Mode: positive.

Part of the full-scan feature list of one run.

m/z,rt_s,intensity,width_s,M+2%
325.048,295,2.0e2,6,-
690.186,296,3.8e2,4,16
350.107,296,1.3e3,3,-
178.029,296,8.7e2,3,14
574.024,296,6.8e2,3,55
160.040,296,3.8e2,3,-
114.034,297,6.1e2,4,7
520.018,314,3.6e2,3,55
222.094,314,2.1e2,3,-
575.165,322,6.2e2,3,8
202.123,338,2.0e2,3,-
665.273,341,2.6e2,3,-
143.958,351,2.0e2,524,-
635.258,356,2.0e2,4,-
534.035,358,6.9e2,4,69
236.108,358,5.7e2,3,11
325.100,358,4.4e2,4,-
355.110,358,3.8e2,3,-
398.156,358,3.1e2,3,-
454.077,358,2.6e2,3,-
337.100,358,2.0e2,3,-
115.963,364,3.4e2,447,-
543.197,365,2.7e2,3,-
342.255,374,2.0e2,4,-
543.197,375,3.1e2,3,-
397.034,379,5.2e2,3,48
525.190,380,2.5e2,3,10
397.034,394,2.3e2,3,-
163.035,425,3.8e2,5,-
111.016,431,3.8e2,12,-
277.234,448,2.4e2,5,-
220.165,448,4.2e2,5,-
221.171,448,2.2e2,5,-
220.078,452,2.7e2,5,-
408.983,480,2.1e2,10,47
521.108,481,3.0e2,10,51
477.219,492,1.9e3,12,44
234.091,500,8.9e2,11,-
288.284,538,2.5e2,22,-
621.263,583,1.9e2,28,-
112.014,650,2.1e2,6,-
456.667,657,3.3e2,24,-
100.506,707,4.8e2,540,-
673.275,724,2.0e2,8,-
657.214,729,6.7e2,29,41
689.243,729,2.8e2,14,-
673.234,729,4.8e2,17,-
674.229,729,2.6e2,17,-
637.255,729,2.0e2,29,-
675.220,730,3.3e2,29,29
149.020,741,2.4e2,30,-
674.242,743,2.1e2,7,-
673.245,744,4.2e2,5,-
689.252,744,2.5e2,15,-
111.016,745,4.7e2,100,-
638.262,746,2.2e2,30,-
673.233,751,3.6e2,7,-
658.217,752,2.9e2,13,-
529.343,760,3.0e2,27,18
637.255,794,2.2e2,23,-
638.262,795,2.4e2,23,-
655.266,795,5.2e2,29,-
640.275,796,3.1e2,33,-
673.275,799,2.5e2,29,-
448.205,806,2.5e2,18,-
627.422,806,2.4e2,19,-
613.402,806,1.9e2,17,-
541.379,808,3.4e2,20,-
470.201,808,3.2e2,20,-
559.389,809,2.3e2,22,-
471.198,810,2.0e2,20,-
689.273,811,2.2e2,28,-
639.269,811,6.2e2,33,-
657.279,811,4.5e2,33,-
671.263,811,2.1e2,41,-
469.270,813,3.6e2,19,-
375.160,813,3.5e2,20,-
513.346,813,1.3e3,20,11
531.358,813,6.3e2,21,-
376.158,813,2.0e2,20,-
693.411,814,2.5e2,21,-
607.247,815,4.3e2,19,-
861.485,815,3.7e2,19,27
856.528,818,2.4e2,19,-
715.392,827,6.6e2,20,14
671.281,838,2.8e2,16,39
875.498,841,1.9e2,13,-
759.436,842,2.5e2,7,-
759.451,843,2.6e2,11,-
826.517,844,2.3e2,19,28
817.456,844,1.1e3,25,17
812.505,844,8.5e2,24,19
840.533,844,2.3e2,13,27
833.429,845,2.8e2,25,-
777.466,845,2.1e2,19,-
582.413,845,2.0e2,10,-
801.466,845,7.7e2,21,17
623.373,845,2.6e2,17,-
824.535,845,2.0e2,17,-
605.359,846,3.8e2,15,-
461.317,846,3.5e2,16,13
627.450,846,2.4e2,21,-
616.404,848,6.7e2,17,-
778.523,848,5.8e2,31,-
1007.540,848,2.2e2,24,-
633.405,849,7.6e2,16,18
598.397,849,2.3e2,14,-
600.404,849,4.6e3,12,16
599.403,849,2.0e3,12,-
583.406,849,8.0e2,9,15
615.401,849,7.1e2,18,-
581.403,849,6.6e2,21,-
617.410,850,7.8e2,16,-
743.462,850,3.1e2,21,-
761.471,850,2.7e2,23,-
383.250,850,2.6e2,15,-
565.395,850,2.4e2,10,20
796.509,850,4.1e2,18,19
663.401,850,2.2e2,18,-
501.348,851,4.7e2,15,-
645.394,851,2.3e2,16,-
418.195,851,2.1e2,21,-
835.412,852,2.0e2,12,-
487.333,856,3.3e2,14,-
618.414,857,3.3e2,16,-
597.397,859,3.4e2,20,-
889.516,862,1.9e2,11,20
655.266,863,1.1e3,13,15
653.252,865,5.6e2,11,-
256.258,870,3.9e2,14,-
799.451,871,7.1e2,11,-
794.494,871,3.0e2,11,-
637.257,871,2.8e2,12,-
598.408,872,2.4e2,11,-
599.413,873,6.6e2,21,-
597.405,873,5.8e2,11,-
581.408,873,2.1e2,19,69
617.410,875,4.0e2,14,15
559.389,881,5.4e2,11,10
744.430,881,4.2e2,12,-
541.380,881,8.8e2,11,12
221.171,881,4.0e2,12,-
738.471,881,2.2e2,11,-
263.247,882,2.0e3,13,-
262.629,882,1.4e3,11,-
263.411,882,3.4e2,11,-
743.426,882,9.7e2,11,-
263.736,882,6.0e2,10,-
262.947,882,4.8e2,10,-
263.078,882,3.7e2,10,-
263.625,882,3.6e2,9,-
264.075,882,3.1e2,9,-
222.180,882,1.9e2,10,-
264.259,883,4.5e2,12,-
261.239,883,3.7e2,12,-
759.419,883,2.9e2,11,-
262.713,883,1.1e3,11,-
277.237,883,2.9e2,13,-
799.450,884,7.9e2,10,-
220.162,884,9.0e2,12,-
794.495,885,2.9e2,10,-
815.443,886,1.9e2,6,-
262.223,887,2.4e3,10,-
283.277,891,5.8e2,17,-
783.457,891,4.6e2,8,-
282.267,893,1.8e3,19,-
784.462,893,2.2e2,8,-
829.502,895,2.2e2,9,-
846.493,895,2.2e2,6,-
609.262,896,2.6e2,7,-
627.458,897,3.3e2,4,-
986.594,897,7.1e2,13,23
771.494,897,2.6e2,20,-
643.251,898,3.6e2,16,14
621.210,898,1.3e4,9,-
1263.505,899,2.5e2,10,36
1240.514,900,3.8e2,12,-
701.260,900,2.0e2,12,-
653.254,900,1.6e3,11,-
687.260,900,9.6e2,11,-
636.254,900,5.3e2,11,-
672.270,900,4.3e2,11,-
689.270,900,3.3e2,6,-
708.260,900,2.0e2,11,-
1241.503,901,1.4e4,9,-
622.240,901,1.4e4,8,-
637.260,901,1.3e3,11,-
655.270,901,9.7e2,10,-
1257.516,901,6.3e2,9,34
529.381,901,4.3e2,19,-
639.273,901,3.0e2,15,25
622.525,901,2.3e2,7,-
621.846,901,9.6e3,10,-
622.848,901,8.7e3,9,-
624.058,901,5.1e3,7,-
623.550,901,3.5e3,8,-
624.261,901,2.3e3,10,-
669.250,901,1.4e3,11,-
624.769,901,7.3e2,8,18
581.413,901,7.0e2,8,-
